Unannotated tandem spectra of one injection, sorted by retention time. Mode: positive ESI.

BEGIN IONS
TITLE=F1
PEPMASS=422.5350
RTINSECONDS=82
131.0001 444
149.0112 999
150.0175 469
167.0201 567
177.0078 370
206.9617 259
226.9768 271
227.2042 259
230.0379 358
243.1024 271
247.9285 419
251.9273 271
272.8808 358
287.9355 271
308.9689 654
319.9977 432
338.7566 456
343.0327 296
345.2563 333
349.9072 407
351.9984 259
373.2519 370
376.9557 296
377.0154 740
377.9978 247
383.2110 370
397.0486 444
420.2775 296
END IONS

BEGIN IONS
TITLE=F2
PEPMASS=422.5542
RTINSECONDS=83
98.9743 258
131.0039 528
134.9960 337
149.0079 662
163.0032 247
164.9829 270
167.0234 449
170.9724 359
171.0147 270
185.9496 236
186.9636 696
245.9394 281
262.9042 326
268.9214 382
292.9142 258
312.9524 674
327.9966 348
332.9387 180
350.9516 281
350.9907 191
373.0451 258
377.0248 999
406.4767 236
417.9719 236
END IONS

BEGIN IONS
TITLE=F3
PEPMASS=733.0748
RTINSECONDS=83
115.0358 73
131.0003 264
149.0097 279
167.0200 176
234.9198 103
274.9268 126
305.9610 85
308.9465 85
342.9677 82
377.0208 162
378.0069 138
386.0292 159
415.9839 79
456.8159 76
483.0882 76
540.0172 106
543.9970 76
562.0162 73
562.0455 79
604.1992 91
622.0311 999
623.0251 147
641.1797 76
641.4995 141
644.0043 235
645.0169 185
671.8141 88
697.9998 141
END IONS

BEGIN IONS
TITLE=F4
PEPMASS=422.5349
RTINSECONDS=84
130.9986 595
131.9935 370
149.0104 449
158.9311 281
167.0257 842
223.0527 258
224.9140 236
227.9004 236
234.9401 314
247.9953 236
287.1012 258
299.1974 247
305.9146 303
308.9934 359
313.2225 292
318.9488 314
340.2002 258
345.8418 359
346.9495 247
348.8044 359
356.8460 449
375.9813 258
376.9449 337
377.0133 999
380.3760 303
386.0046 303
391.2594 292
394.9791 314
END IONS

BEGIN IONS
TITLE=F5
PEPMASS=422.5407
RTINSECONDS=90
98.9713 200
100.9944 227
112.9909 331
131.0034 276
134.9974 165
137.0097 227
149.0109 407
225.9335 234
239.9563 241
241.9482 186
248.9903 193
267.9723 152
275.9871 165
284.9843 179
289.9660 276
295.0059 276
305.8644 262
314.8468 158
317.9266 179
322.8636 193
324.1346 165
331.9530 179
350.9542 200
351.0119 152
351.9398 165
371.9066 179
377.0144 999
386.0336 296
END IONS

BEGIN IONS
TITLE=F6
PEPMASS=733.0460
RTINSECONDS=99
113.0084 64
113.0364 85
115.0366 172
149.0128 203
199.0127 109
249.0772 64
333.9664 71
376.7799 68
377.0168 694
386.0151 144
411.4480 76
444.9537 66
455.9876 128
517.3879 87
517.9339 66
518.8546 73
539.9858 71
540.0255 83
542.0013 123
562.0171 68
602.0149 168
622.0341 999
623.0306 99
624.5969 99
640.9889 80
641.2554 116
644.0080 522
698.0197 71
END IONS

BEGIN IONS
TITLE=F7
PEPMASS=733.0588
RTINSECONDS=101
119.0149 80
131.0016 227
149.0124 82
167.0146 52
168.0329 76
169.0159 58
275.0312 67
280.0660 61
285.9453 63
377.0186 184
386.0029 58
411.9820 71
415.9677 130
471.8891 63
475.9946 97
499.9897 56
517.4056 56
519.9918 91
540.0064 132
583.0112 56
584.5845 56
602.0175 149
622.0331 999
623.0425 84
641.0078 89
644.0150 162
657.9872 61
658.4359 84
END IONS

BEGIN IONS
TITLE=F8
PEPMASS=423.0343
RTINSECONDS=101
79.0540 733
98.9785 910
131.0099 799
149.0092 511
156.9391 488
168.0749 644
197.0671 511
204.9667 666
209.2078 555
210.9207 533
228.9688 577
229.9128 555
260.9269 533
267.9441 644
270.9391 644
271.9324 511
284.8694 488
288.9492 644
309.8014 599
310.9815 599
333.9996 511
360.0071 599
376.4377 511
377.0117 999
377.7317 910
393.8336 710
411.9849 488
415.9803 755
END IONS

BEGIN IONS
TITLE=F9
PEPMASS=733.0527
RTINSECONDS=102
114.0875 82
130.9978 87
149.0120 169
167.0261 150
303.1880 79
307.9483 95
373.9768 101
376.2873 109
376.6837 106
376.7228 73
377.0227 335
377.7058 101
385.9741 101
394.9590 76
397.0284 73
423.0532 87
468.8491 90
475.4824 84
499.1573 71
517.9995 117
526.8503 76
602.0181 142
621.9504 112
622.0311 999
623.0245 174
644.0060 463
645.0222 117
697.9861 93
END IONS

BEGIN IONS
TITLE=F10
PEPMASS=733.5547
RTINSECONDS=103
131.0033 208
149.0126 513
167.0175 74
233.0446 69
276.9774 97
288.9860 67
290.0974 72
309.9518 82
331.9525 186
376.4054 89
376.7323 124
376.9814 126
377.0180 221
397.0034 89
397.0257 82
415.9762 77
470.1774 79
488.9133 79
541.8884 97
558.0243 89
582.0203 131
584.4783 87
602.0209 144
617.5056 79
622.0312 999
623.0284 82
641.0070 82
644.0276 300
END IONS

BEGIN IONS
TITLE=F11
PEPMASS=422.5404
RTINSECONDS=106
100.9906 213
112.9922 296
130.9956 287
131.9750 250
149.0101 194
184.9911 278
185.0387 194
212.9135 222
225.9906 213
227.1973 342
229.9154 416
247.9384 204
262.9203 278
289.9396 194
323.8651 166
324.8502 166
329.0339 231
331.2153 166
343.9155 314
377.0150 999
381.1642 166
383.2946 194
386.0246 305
404.1349 194
413.9691 157
420.1326 259
END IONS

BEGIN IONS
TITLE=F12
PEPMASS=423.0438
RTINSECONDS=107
86.9761 160
120.9774 188
149.0113 502
167.0228 491
214.0853 126
217.9339 257
243.9397 143
247.9368 303
254.9003 171
254.9279 171
255.2302 126
260.0465 160
275.1416 131
280.9926 200
282.8881 120
289.9396 166
295.9517 183
314.2020 177
329.9519 131
377.0134 999
381.1178 160
382.1588 148
383.3447 188
386.0224 268
386.2018 177
393.2211 120
397.0241 137
403.1299 166
END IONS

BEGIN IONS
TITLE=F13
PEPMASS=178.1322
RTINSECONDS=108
84.9576 181
91.0559 161
100.9884 161
112.9855 154
119.0500 999
130.9855 221
132.1019 141
149.0158 402
149.9558 181
155.9698 134
167.0220 322
END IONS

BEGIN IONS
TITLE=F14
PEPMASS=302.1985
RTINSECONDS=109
84.0822 69
85.0638 58
86.0962 58
102.0897 285
123.1155 233
171.0031 63
184.0374 65
185.1658 56
188.1207 50
188.9834 56
192.0988 41
213.1419 65
219.1243 35
219.9785 47
222.0231 39
224.9345 47
226.1647 63
232.9807 47
239.0463 56
240.0636 71
302.1978 999
END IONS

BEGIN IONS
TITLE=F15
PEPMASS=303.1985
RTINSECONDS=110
81.0680 196
102.0894 636
113.0620 175
123.1160 999
124.1216 133
128.1084 196
154.0880 147
158.9503 133
160.0765 175
170.0456 216
195.0201 161
200.1397 196
222.1118 147
227.0365 147
252.9726 161
258.0519 210
276.0337 133
283.1342 133
294.9129 161
303.2016 670
END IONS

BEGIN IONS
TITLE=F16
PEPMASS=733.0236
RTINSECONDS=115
131.0029 238
149.0149 130
167.0235 263
177.0100 105
208.0128 98
219.0458 98
229.9228 151
350.9893 144
377.0123 298
378.4541 105
467.0190 109
484.0995 112
520.0092 112
522.7761 98
540.0120 193
540.1061 98
540.9983 102
582.0259 123
590.0347 126
622.0272 999
623.0443 130
624.0469 168
632.9695 116
641.5067 165
645.0412 130
645.3774 98
654.5405 123
671.9913 105
END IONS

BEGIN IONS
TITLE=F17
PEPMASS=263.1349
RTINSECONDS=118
261.1306 999
263.1363 235
END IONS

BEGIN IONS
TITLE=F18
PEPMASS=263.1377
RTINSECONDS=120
86.0595 42
86.0951 33
117.0335 45
130.0755 42
154.1110 50
159.0948 33
163.1454 38
164.9821 32
193.0658 30
194.0140 32
205.9966 30
217.0761 36
261.1310 999
263.1360 280
END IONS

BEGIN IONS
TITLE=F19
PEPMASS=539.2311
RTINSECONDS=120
79.0542 45
237.9492 43
250.9102 41
259.0561 49
261.0898 38
269.9898 83
319.1329 43
320.1395 53
331.9603 53
332.9475 39
344.0583 54
355.2221 41
361.1601 73
368.0353 56
386.1009 77
392.4848 41
401.7672 60
410.8936 73
421.1666 53
440.0292 64
490.3457 56
493.0369 51
497.7156 39
498.0273 54
507.7872 64
512.1282 41
537.1920 77
539.2293 999
END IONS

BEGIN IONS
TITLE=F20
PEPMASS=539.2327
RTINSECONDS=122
87.0429 54
144.0831 93
155.0720 56
204.0000 61
214.0629 54
248.9816 88
290.9353 58
301.1203 49
332.0820 51
334.8528 49
341.1612 46
356.1096 61
361.1376 51
365.0713 56
366.1319 49
367.0232 63
369.9541 93
394.9845 73
401.7216 61
421.1662 90
422.1612 54
434.0288 44
447.1527 51
455.5320 51
469.2932 44
479.7434 54
492.8225 58
539.2290 999
END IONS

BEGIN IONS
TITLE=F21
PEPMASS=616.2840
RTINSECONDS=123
182.9723 328
206.9747 323
226.9171 278
229.9211 323
243.9419 328
245.9387 686
246.9200 671
247.9308 502
248.9162 293
250.9121 418
265.9401 442
269.9382 542
271.9357 343
274.9352 368
287.9448 308
288.9324 358
289.9429 835
290.9174 283
329.9597 303
331.9504 661
351.9561 631
393.9690 412
415.9746 795
475.9957 785
494.0012 328
540.0056 999
558.0219 437
616.2804 597
END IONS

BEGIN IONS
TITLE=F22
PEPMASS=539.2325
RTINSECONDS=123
130.0604 66
147.0907 89
191.0939 89
227.0875 69
251.0386 62
256.1188 115
273.0926 92
297.0384 72
299.0806 92
306.9872 76
337.1804 89
337.9305 76
343.1743 89
347.1397 76
350.0836 66
350.9921 85
370.0610 128
391.0872 79
391.9636 89
421.1601 79
422.1720 76
424.9498 79
436.3854 69
524.1914 76
536.2278 82
537.2128 66
537.3343 66
539.2316 999
END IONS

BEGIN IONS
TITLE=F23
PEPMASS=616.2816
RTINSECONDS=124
164.9594 500
182.9737 378
185.9469 261
187.9442 285
241.9419 471
243.9422 336
244.9268 247
245.9091 275
245.9352 425
246.9209 747
266.9275 345
267.9388 691
285.9478 285
287.9468 593
289.9457 495
290.9302 453
291.9413 322
331.9568 355
349.9697 388
351.9608 266
359.1327 247
393.9693 443
413.9781 355
455.9901 453
475.9955 406
477.9915 290
540.0027 999
616.2778 313
END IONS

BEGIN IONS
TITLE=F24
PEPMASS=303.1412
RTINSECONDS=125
121.0826 54
123.0615 40
124.9937 52
152.0779 123
178.9444 46
185.1285 54
191.0275 46
205.0850 48
207.1008 40
211.1339 52
217.1613 54
247.0221 77
254.8837 63
258.1748 34
280.9111 48
303.1413 999
END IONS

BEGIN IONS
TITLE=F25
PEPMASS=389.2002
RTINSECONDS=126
133.0830 74
149.0127 45
159.0699 52
166.0875 66
182.0761 50
186.0515 52
190.0472 71
197.1001 76
231.9956 52
235.0357 95
242.1220 52
260.1070 47
269.1235 88
280.8078 62
283.0925 55
289.1480 55
296.9785 88
306.2214 71
311.2160 57
315.1110 52
319.0695 71
322.8787 59
343.0517 47
354.0252 50
371.1915 57
373.1550 57
387.1235 47
389.2042 999
END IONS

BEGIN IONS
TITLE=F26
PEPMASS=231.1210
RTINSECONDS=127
110.1044 33
179.9724 33
195.0760 65
202.2210 48
205.1433 53
213.0615 105
231.1213 999
END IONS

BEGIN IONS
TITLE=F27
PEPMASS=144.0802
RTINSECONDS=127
84.9613 61
86.0709 56
106.0013 160
111.0423 61
117.0669 48
144.0798 999
END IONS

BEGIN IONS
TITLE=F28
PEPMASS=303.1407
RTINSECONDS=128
107.0857 75
134.9596 66
145.1007 64
159.0935 66
174.0950 50
181.0232 61
184.9951 53
187.1065 61
199.0782 55
217.1015 119
228.0021 77
228.0313 44
232.9441 50
245.3033 64
260.8972 53
280.9051 55
281.1408 97
297.0184 50
299.1174 55
301.1163 100
303.1397 999
END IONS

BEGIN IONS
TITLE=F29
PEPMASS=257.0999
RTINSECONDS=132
131.0069 68
133.0870 54
140.0679 72
154.0970 65
166.9701 51
184.9873 58
185.0319 61
188.0603 72
194.1167 47
202.9958 40
223.0469 151
239.1460 65
243.0621 63
257.0998 999
END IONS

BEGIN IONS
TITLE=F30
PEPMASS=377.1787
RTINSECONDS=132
133.0335 62
149.0111 187
162.9568 76
167.0223 68
167.0769 71
173.0459 125
192.9812 60
199.9931 68
221.9743 68
228.0202 76
250.8969 52
253.1077 76
265.9512 71
269.0910 49
288.9308 68
290.0729 60
293.1740 87
299.2225 52
334.0651 60
335.0770 46
335.9530 46
359.1455 92
362.1898 87
366.2079 95
369.9577 52
375.1566 62
377.1780 999
END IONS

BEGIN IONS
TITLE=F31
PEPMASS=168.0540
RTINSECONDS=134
84.9574 48
102.9702 16
116.9668 17
121.1015 21
125.9823 48
126.0412 71
126.9656 20
133.0984 28
135.0496 30
136.0510 20
138.9485 26
138.9897 24
139.0510 132
140.0428 32
143.9984 24
145.0149 15
148.0569 117
155.0488 28
158.9665 14
160.0445 22
168.0545 999
END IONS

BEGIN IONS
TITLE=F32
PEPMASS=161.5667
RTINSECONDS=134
96.9342 52
100.0263 94
100.9907 220
104.0310 107
113.0364 86
119.0012 178
122.0407 170
126.0451 751
126.9903 55
132.0632 107
139.0516 915
140.0554 89
145.0177 144
146.0214 78
147.0483 63
148.0572 999
149.0583 94
151.0172 84
155.0254 55
END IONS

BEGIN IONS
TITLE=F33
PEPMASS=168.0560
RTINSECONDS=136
84.9603 123
114.9677 50
117.0378 110
119.0029 52
121.1014 52
133.0329 111
139.0518 273
143.9569 74
145.0175 46
146.0446 56
148.0602 264
148.9756 108
155.0439 108
159.0323 59
162.0079 50
163.0217 30
168.0552 999
END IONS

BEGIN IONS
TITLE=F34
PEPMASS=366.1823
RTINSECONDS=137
239.1426 36
347.1674 999
348.1688 141
349.1296 39
349.1709 32
366.1774 332
END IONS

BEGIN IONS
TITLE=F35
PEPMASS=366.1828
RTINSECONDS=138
114.0393 36
164.0723 37
167.0175 32
171.1375 33
347.1668 999
348.1726 300
366.1833 485
END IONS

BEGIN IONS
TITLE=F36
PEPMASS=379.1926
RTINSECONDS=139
128.0585 49
140.0700 49
171.1487 64
184.0472 55
185.9473 45
209.0447 51
222.0935 51
235.0963 55
255.0525 45
258.0945 58
259.7202 68
263.1115 49
264.1721 62
270.0279 55
275.1179 81
276.9847 60
292.0732 58
321.1562 45
337.2148 62
344.1253 62
355.1870 77
359.1650 70
361.1484 371
366.9944 70
377.1396 169
377.1789 333
377.2123 45
379.1921 999
END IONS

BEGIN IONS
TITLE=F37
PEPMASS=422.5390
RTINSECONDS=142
87.0426 268
112.9771 236
131.0031 268
149.0140 220
160.9661 197
164.0810 291
167.0280 999
168.0246 236
168.0815 197
187.9759 330
217.1005 378
235.9718 236
243.9364 220
246.9186 244
258.1203 236
266.9915 212
275.0785 197
308.1381 252
347.1669 354
352.0340 291
353.9518 205
359.2156 260
374.1494 260
377.0157 802
381.2645 370
386.0282 220
392.9714 220
420.2292 220
END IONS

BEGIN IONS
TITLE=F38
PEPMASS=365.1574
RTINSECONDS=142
319.1389 34
363.1624 999
365.1595 203
END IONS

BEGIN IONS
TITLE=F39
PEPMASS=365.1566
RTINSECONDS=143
305.1562 50
363.1615 864
365.1588 999
END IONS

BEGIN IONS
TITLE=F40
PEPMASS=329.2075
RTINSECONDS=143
89.0593 937
90.0614 36
133.0854 999
134.0892 84
177.1123 315
178.1150 45
221.1402 86
239.1505 59
283.1758 58
327.2009 807
329.2032 42
END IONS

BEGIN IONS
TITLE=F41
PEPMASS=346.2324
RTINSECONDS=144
89.0590 547
133.0858 488
134.0901 48
177.1121 225
183.0794 34
239.1502 41
283.1741 53
327.2013 999
328.2047 312
329.2075 49
344.2288 71
END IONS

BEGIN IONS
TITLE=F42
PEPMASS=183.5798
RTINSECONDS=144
97.9680 74
113.9634 89
117.0391 74
125.0361 41
126.0439 346
137.0112 41
137.0603 38
139.0546 298
141.9572 43
145.0206 44
148.0554 346
157.0387 32
160.0566 41
161.0651 999
162.0649 91
163.0271 162
165.0372 40
176.0347 32
181.0347 159
181.9004 32
END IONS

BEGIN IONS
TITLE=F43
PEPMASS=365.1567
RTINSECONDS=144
305.1584 89
363.1628 999
365.1599 273
END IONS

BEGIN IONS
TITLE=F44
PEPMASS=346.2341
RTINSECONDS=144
89.0593 532
133.0858 458
134.0893 51
177.1126 189
183.0782 35
221.1371 33
239.1502 37
283.1759 33
327.2013 999
328.2066 292
329.2058 36
344.2266 54
END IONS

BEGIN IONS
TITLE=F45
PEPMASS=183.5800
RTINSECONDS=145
97.9680 61
100.0277 45
113.9639 37
115.9791 37
126.0430 284
128.9207 32
131.9718 33
133.9846 32
135.0472 44
137.0108 42
137.1010 32
139.0518 451
141.9598 36
144.0082 56
148.0578 184
149.0953 33
153.9457 42
161.0426 53
161.0659 999
162.0711 36
163.0291 110
165.0573 33
165.1154 38
174.0638 40
177.9820 50
181.0375 126
END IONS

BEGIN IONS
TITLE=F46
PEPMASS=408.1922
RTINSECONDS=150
187.0633 27
231.0856 21
251.0923 26
252.8172 28
275.1001 42
283.0288 24
305.1636 25
305.3586 20
307.0350 26
319.1115 25
319.1404 38
320.1447 20
321.1432 26
333.9921 22
349.1794 20
352.0497 26
361.1203 22
363.1623 57
371.1508 25
391.1977 42
403.4896 24
408.1917 999
END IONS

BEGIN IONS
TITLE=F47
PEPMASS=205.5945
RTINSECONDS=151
126.0447 36
135.0495 101
139.0523 148
145.0172 114
148.0526 49
161.0634 447
162.0689 30
163.0282 245
181.0402 166
183.0428 51
183.0777 999
184.0733 49
189.0442 58
END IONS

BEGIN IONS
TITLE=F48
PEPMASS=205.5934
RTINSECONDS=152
76.0236 45
81.0700 41
100.9912 41
125.9555 47
126.0419 77
135.0494 87
137.0089 39
139.0498 229
145.0168 290
147.0465 46
148.0575 145
152.0611 37
155.9988 41
160.0518 46
161.0307 38
161.0652 999
162.0644 39
163.0257 133
163.0628 42
174.0716 50
177.0391 49
181.0394 183
183.0779 946
184.0805 43
189.0416 92
189.0638 54
191.0218 89
196.0820 43
END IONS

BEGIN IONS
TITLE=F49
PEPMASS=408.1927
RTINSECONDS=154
349.1836 680
350.1878 109
408.1924 999
END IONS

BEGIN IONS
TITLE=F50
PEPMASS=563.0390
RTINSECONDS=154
271.0323 81
273.0273 39
293.0138 999
294.0167 136
295.0098 112
311.0284 70
481.2573 93
END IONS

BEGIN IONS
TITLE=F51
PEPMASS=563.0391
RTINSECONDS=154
156.0131 44
291.9758 31
292.9690 30
293.0134 999
294.0187 113
295.0123 103
311.0196 126
345.0036 44
470.0597 31
481.2618 151
482.2685 39
483.2650 49
555.1879 34
END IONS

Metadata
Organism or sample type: Homo sapiens
Acquired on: maXis
Preparation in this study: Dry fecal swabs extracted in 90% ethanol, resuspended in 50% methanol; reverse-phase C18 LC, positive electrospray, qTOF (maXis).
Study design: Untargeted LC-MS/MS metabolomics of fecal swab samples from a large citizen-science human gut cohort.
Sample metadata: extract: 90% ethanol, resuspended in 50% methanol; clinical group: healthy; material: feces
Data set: AmericanGut3K dataset
